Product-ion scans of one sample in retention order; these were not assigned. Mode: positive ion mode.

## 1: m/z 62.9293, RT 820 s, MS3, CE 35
62.9295, 1.00; 54.1066, 0.42

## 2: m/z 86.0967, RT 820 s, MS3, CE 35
86.0967, 1.00; 60.0493, 0.44; 73.9967, 0.40

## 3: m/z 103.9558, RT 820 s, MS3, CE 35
62.9294, 1.00; 94.3136, 0.91; 54.3157, 0.84

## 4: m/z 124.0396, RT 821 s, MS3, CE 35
124.0394, 1.00; 80.0495, 0.49; 78.0340, 0.31; 96.0447, 0.13; 83.2814, 0.11; 54.2030, 0.10

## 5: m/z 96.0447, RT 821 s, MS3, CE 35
96.0447, 1.00; 78.0343, 0.18; 68.0499, 0.11; 79.7075, 0.08

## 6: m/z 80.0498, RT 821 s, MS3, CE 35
80.0496, 1.00; 53.0390, 0.15

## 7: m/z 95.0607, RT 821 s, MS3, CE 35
95.0607, 1.00; 68.0499, 0.27; 54.0340, 0.22; 70.1231, 0.10; 62.3049, 0.09

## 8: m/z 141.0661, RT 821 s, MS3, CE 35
141.0671, 1.00; 80.9595, 0.67; 95.0611, 0.66; 80.4773, 0.57; 92.7974, 0.52

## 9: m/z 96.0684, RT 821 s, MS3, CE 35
54.0341, 1.00; 68.0499, 0.99; 92.3920, 0.50; 50.8030, 0.49; 96.0692, 0.47; 55.0416, 0.47; 61.1884, 0.43

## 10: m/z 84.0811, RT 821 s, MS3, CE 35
82.3680, 1.00; 65.2843, 0.99; 56.0501, 0.98; 71.2459, 0.98; 68.4860, 0.97; 67.2662, 0.94; 72.8779, 0.94; 75.0300, 0.94; 62.2931, 0.92; 60.5954, 0.89;
56.3071, 0.89; 50.3873, 0.87; 56.5342, 0.87; 58.8414, 0.87

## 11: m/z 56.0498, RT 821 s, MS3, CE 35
53.5411, 1.00; 53.4175, 0.96; 52.6560, 0.92; 50.0999, 0.90; 54.5147, 0.82; 51.4514, 0.77

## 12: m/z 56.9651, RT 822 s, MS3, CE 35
56.9652, 1.00; 52.6391, 0.54; 52.0373, 0.52

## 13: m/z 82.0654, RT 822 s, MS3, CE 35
55.0546, 1.00; 56.1154, 0.52

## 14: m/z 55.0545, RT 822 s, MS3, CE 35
51.1862, 1.00; 50.7992, 0.92; 52.8155, 0.86

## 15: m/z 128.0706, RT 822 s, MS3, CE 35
73.3011, 1.00; 71.1946, 0.95; 54.9473, 0.94; 85.5183, 0.90; 60.0331, 0.90; 123.1425, 0.89; 84.0371, 0.88; 73.8753, 0.87; 87.8423, 0.87; 54.3393, 0.86;
65.9809, 0.86; 85.4065, 0.86; 57.2958, 0.85; 112.0623, 0.84

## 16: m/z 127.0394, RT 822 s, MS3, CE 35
127.0393, 1.00; 106.0453, 0.29; 72.9365, 0.27; 74.3616, 0.23

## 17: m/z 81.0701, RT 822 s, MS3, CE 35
51.2821, 1.00; 56.8797, 0.87; 73.1499, 0.83; 57.4417, 0.81; 71.2699, 0.81; 50.9481, 0.79; 50.5976, 0.78; 54.6913, 0.73; 55.2198, 0.71; 67.0381, 0.67

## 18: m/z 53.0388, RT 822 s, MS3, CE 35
50.2304, 1.00

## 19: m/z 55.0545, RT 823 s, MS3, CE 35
51.6510, 1.00; 52.5533, 0.86; 50.8342, 0.86; 53.2217, 0.82

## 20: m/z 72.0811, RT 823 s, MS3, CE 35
72.0806, 1.00; 55.0546, 0.37; 57.0578, 0.36; 70.0658, 0.17

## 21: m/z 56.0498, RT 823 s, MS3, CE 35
56.0496, 1.00

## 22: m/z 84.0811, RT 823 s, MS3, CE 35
84.0809, 1.00; 56.0497, 0.61; 55.0545, 0.09

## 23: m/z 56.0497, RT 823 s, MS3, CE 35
52.3487, 1.00; 51.5536, 0.87; 54.5171, 0.84; 50.1554, 0.81; 50.7998, 0.79

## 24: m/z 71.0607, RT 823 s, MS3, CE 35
71.0609, 1.00; 64.4015, 0.44

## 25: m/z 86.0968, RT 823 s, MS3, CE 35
56.8667, 1.00; 75.7253, 0.99; 63.6397, 0.90; 55.4971, 0.89; 56.6823, 0.87; 73.6205, 0.85; 62.0028, 0.84; 57.8024, 0.83; 63.2111, 0.82; 72.8621, 0.79;
79.8123, 0.79; 55.5581, 0.77; 54.4704, 0.76; 62.1784, 0.73

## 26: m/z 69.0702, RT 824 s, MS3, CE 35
65.6430, 1.00; 62.4729, 0.99; 60.8491, 0.97; 62.1481, 0.94; 54.8477, 0.91; 53.7116, 0.90; 65.8059, 0.89; 54.3724, 0.89; 58.1683, 0.86; 63.0549, 0.84;
65.2876, 0.81; 54.4878, 0.80

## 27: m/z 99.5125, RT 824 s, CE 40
53.3772, 1.00; 75.9968, 0.94

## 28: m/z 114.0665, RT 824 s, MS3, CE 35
69.5067, 1.00; 77.8106, 0.99; 101.8679, 0.86; 75.8626, 0.83

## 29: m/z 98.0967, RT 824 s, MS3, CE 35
98.0964, 1.00; 70.0655, 0.87; 51.2727, 0.37; 50.5721, 0.35

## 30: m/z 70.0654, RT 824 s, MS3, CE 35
51.1698, 1.00; 59.7200, 0.92; 62.9888, 0.87; 55.6800, 0.81; 52.9529, 0.80; 57.3191, 0.77; 57.5210, 0.76; 65.6721, 0.74; 60.4679, 0.73; 52.5316, 0.70

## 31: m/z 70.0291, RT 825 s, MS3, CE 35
70.0294, 1.00; 59.9931, 1.00; 57.4687, 0.90; 51.7774, 0.88; 54.8879, 0.86; 52.5764, 0.85; 55.6502, 0.80; 51.0072, 0.78; 65.0885, 0.73; 50.5514, 0.71;
53.4458, 0.70; 63.2382, 0.69; 54.5146, 0.69; 50.8093, 0.68

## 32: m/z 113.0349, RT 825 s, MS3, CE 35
73.4755, 1.00; 97.7312, 0.95; 76.5904, 0.92; 69.0494, 0.91; 109.9910, 0.90; 104.5958, 0.90; 66.3024, 0.89; 101.2848, 0.87; 61.6675, 0.86; 110.7407, 0.86;
71.8773, 0.83; 68.4377, 0.81; 73.1496, 0.81; 57.2819, 0.81

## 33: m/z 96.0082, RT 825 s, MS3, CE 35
82.7318, 1.00; 77.0040, 0.98; 54.3712, 0.98; 61.6730, 0.97; 86.2400, 0.94; 80.3297, 0.93; 55.7795, 0.91; 76.8441, 0.91; 78.1074, 0.88; 67.6512, 0.87;
77.7314, 0.86; 72.4976, 0.86; 74.1347, 0.86; 54.4937, 0.85

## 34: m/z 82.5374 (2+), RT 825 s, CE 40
67.0422, 1.00; 79.2414, 0.87

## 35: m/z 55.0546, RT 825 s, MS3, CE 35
51.0914, 1.00

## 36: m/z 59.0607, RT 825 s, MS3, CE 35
51.5111, 1.00; 56.9339, 0.97; 55.1424, 0.89; 54.7741, 0.85; 54.5433, 0.81; 52.0453, 0.79; 52.9188, 0.79; 54.6827, 0.78

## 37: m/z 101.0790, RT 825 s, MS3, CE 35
62.2853, 1.00; 59.5506, 0.98; 52.5169, 0.96; 66.0615, 0.85

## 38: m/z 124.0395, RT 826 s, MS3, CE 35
124.0395, 1.00; 80.0499, 0.48; 78.0343, 0.26; 83.0618, 0.10; 80.1863, 0.09; 100.8790, 0.09; 52.7531, 0.08; 100.7907, 0.08

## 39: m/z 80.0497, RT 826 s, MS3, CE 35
80.0497, 1.00; 53.0390, 0.16

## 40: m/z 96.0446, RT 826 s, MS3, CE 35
96.0445, 1.00; 78.0343, 0.13; 68.0500, 0.12; 61.4367, 0.08

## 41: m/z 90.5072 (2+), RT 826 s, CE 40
57.9351, 1.00; 115.9644, 0.74; 72.0811, 0.58; 116.9720, 0.58; 133.9748, 0.38; 97.0097, 0.30; 56.9651, 0.20; 108.5176, 0.14; 66.2912, 0.12; 156.9914, 0.11

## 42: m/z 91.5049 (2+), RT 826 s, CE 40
59.9306, 1.00; 117.9599, 0.56; 100.9571, 0.40; 178.2858, 0.33; 145.1238, 0.27; 89.0027, 0.26; 118.7129, 0.26

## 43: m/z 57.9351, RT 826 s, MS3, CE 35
54.5340, 1.00

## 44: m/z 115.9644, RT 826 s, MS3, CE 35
57.9353, 1.00; 73.3574, 0.95; 64.1224, 0.93

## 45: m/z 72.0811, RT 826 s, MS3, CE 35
64.1033, 1.00; 55.2798, 0.96

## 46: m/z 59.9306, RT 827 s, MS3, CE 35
52.1092, 1.00; 56.2298, 0.99; 53.9126, 0.97; 51.6816, 0.94; 56.6031, 0.92; 53.0781, 0.85; 55.6450, 0.75

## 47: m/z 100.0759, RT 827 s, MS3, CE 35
100.0759, 1.00; 56.0500, 0.38; 62.2826, 0.14; 51.2232, 0.13; 75.0297, 0.13

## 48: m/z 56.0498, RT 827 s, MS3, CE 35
56.0496, 1.00; 52.0824, 0.32; 53.8883, 0.30

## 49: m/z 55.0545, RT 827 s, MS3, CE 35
50.3492, 1.00; 50.5975, 0.87; 51.2760, 0.79; 50.4373, 0.72

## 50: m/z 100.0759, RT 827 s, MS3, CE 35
100.0763, 1.00; 56.0499, 0.39; 74.2173, 0.16

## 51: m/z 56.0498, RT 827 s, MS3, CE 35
56.0500, 1.00; 55.1917, 0.71

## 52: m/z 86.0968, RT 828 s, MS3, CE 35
50.3466, 1.00; 62.1476, 0.96

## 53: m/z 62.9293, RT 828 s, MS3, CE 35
62.9293, 1.00

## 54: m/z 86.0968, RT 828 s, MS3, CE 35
86.0969, 1.00; 71.3299, 0.39; 72.8791, 0.36

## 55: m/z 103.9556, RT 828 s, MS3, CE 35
62.9293, 1.00; 78.6577, 0.65; 96.4613, 0.64; 64.0538, 0.62; 70.5391, 0.61; 74.0517, 0.60; 85.0951, 0.60

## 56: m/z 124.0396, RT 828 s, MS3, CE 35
124.0393, 1.00; 80.0501, 0.40; 78.0342, 0.29; 83.5216, 0.10; 70.1757, 0.09; 61.1232, 0.09; 72.6619, 0.09; 93.1637, 0.09

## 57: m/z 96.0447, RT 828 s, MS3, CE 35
96.0446, 1.00; 68.0500, 0.17; 78.0343, 0.17; 71.5800, 0.07; 56.1945, 0.07; 89.8230, 0.07

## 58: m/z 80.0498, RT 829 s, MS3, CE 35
80.0497, 1.00; 53.0391, 0.14; 71.5822, 0.04; 74.9796, 0.03

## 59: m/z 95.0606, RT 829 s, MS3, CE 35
95.0605, 1.00; 68.0499, 0.18

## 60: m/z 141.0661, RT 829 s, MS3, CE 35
95.0610, 1.00; 96.0679, 0.82

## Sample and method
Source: Homo sapiens
MS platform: Thermo Fusion Tribrid Orbitrap
Extract: 80% methanol with 0.1% formic acid
Material: feces
This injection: chromatography: Reversed phase; BEH C18 column (2.1 × 100 mm, 1.7 µm particle size; ); treatment: defined diet
Title: Global profiling for human feces
Accession: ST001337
